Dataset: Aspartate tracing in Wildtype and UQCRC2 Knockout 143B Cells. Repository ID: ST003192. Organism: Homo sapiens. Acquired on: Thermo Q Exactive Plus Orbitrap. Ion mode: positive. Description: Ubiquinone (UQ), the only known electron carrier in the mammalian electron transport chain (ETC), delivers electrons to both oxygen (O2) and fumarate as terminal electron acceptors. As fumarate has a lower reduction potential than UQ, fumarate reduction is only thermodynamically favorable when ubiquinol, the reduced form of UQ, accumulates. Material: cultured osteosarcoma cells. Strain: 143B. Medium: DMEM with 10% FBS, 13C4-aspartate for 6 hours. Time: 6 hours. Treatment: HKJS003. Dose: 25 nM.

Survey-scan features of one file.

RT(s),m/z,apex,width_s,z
324,212.075,6.4e4,20,-
324,86.089,4.4e4,7,-
324,198.112,4.0e4,38,-
324,147.080,4.0e4,22,-
324,212.064,3.9e4,25,-
324,131.082,3.1e4,13,-
326,185.110,2.5e5,7,-
326,212.086,2.0e5,74,-
326,197.165,5.3e4,9,-
326,410.183,4.5e4,25,-
326,105.074,4.4e4,29,-
326,447.160,4.1e4,26,-
326,332.145,4.1e4,10,-
326,159.157,3.9e4,12,-
327,144.102,1.9e5,26,-
327,365.158,6.5e4,33,-
327,284.294,4.0e4,12,-
327,205.119,3.6e4,14,-
327,223.096,3.2e4,9,-
327,199.096,3.2e4,19,-
329,85.029,1.7e5,14,-
329,145.049,1.0e5,14,-
329,143.154,8.5e4,20,-
329,300.120,7.7e4,16,-
329,221.092,6.7e4,25,-
329,205.121,5.2e4,16,-
329,124.112,4.7e4,51,-
329,213.112,4.6e4,13,-
329,214.158,3.8e4,45,-
330,157.061,1.0e5,16,-
330,446.167,6.3e4,115,-
330,186.149,4.5e4,19,-
330,203.081,4.2e4,12,-
332,76.076,1.6e5,19,-
332,326.192,7.6e4,30,-
332,158.081,7.3e4,90,-
333,174.149,4.4e4,19,-
333,304.190,3.7e4,14,-
334,352.305,4.2e4,44,-
334,192.102,3.7e4,27,-
334,304.175,3.6e4,14,-
336,257.053,1.6e5,19,-
336,253.216,6.4e4,171,-
336,153.138,4.7e4,14,-
336,152.057,4.1e4,10,-
336,219.079,4.0e4,13,-
336,209.153,3.9e4,35,-
336,147.055,3.7e4,23,-
336,90.018,3.7e4,12,-
337,201.087,1.3e5,19,-
337,173.092,5.8e4,13,-
337,168.138,5.7e4,328,-
337,105.954,5.6e4,10,-
337,156.077,5.5e4,51,-
337,295.226,5.1e4,100,-
337,214.634,4.6e4,20,-
339,118.081,1.8e5,13,-
339,202.071,1.7e5,16,-
339,87.094,1.4e5,14,-
339,120.090,1.0e5,10,-
339,414.207,9.8e4,10,-
339,127.123,5.5e4,74,-
339,734.566,5.2e4,30,-
339,256.175,4.5e4,22,-
339,70.074,4.0e4,10,-
339,82.066,3.5e4,9,-
340,502.409,2.0e5,38,1
340,133.099,1.6e5,19,-
340,298.154,5.5e4,16,-
340,391.283,4.3e4,39,-
340,335.278,4.1e4,68,-
340,174.124,4.0e4,23,-
340,118.045,3.6e4,12,-
342,261.087,2.2e5,19,-
342,79.042,1.2e5,26,-
342,514.311,9.7e4,36,-
342,210.079,5.6e4,35,-
342,198.087,5.0e4,17,-
342,115.076,4.8e4,20,-
342,249.184,4.8e4,23,-
342,109.065,4.7e4,25,-
342,137.025,3.8e4,12,-
342,307.043,3.6e4,12,-
343,86.100,2.5e5,7,-
343,212.105,2.0e5,155,-
343,277.061,1.6e5,14,-
343,248.149,1.3e5,14,-
343,86.101,6.6e4,12,-
343,291.069,5.7e4,12,-
343,131.053,5.4e4,36,-
343,132.151,4.8e4,33,-
343,472.175,4.8e4,9,-
343,432.279,4.8e4,61,-
343,185.064,4.7e4,12,-
343,601.333,4.6e4,23,-
343,86.123,4.1e4,14,-
343,199.097,3.4e4,9,-
343,223.096,3.2e4,9,-
345,137.046,2.1e5,16,-
345,80.050,2.0e5,20,-
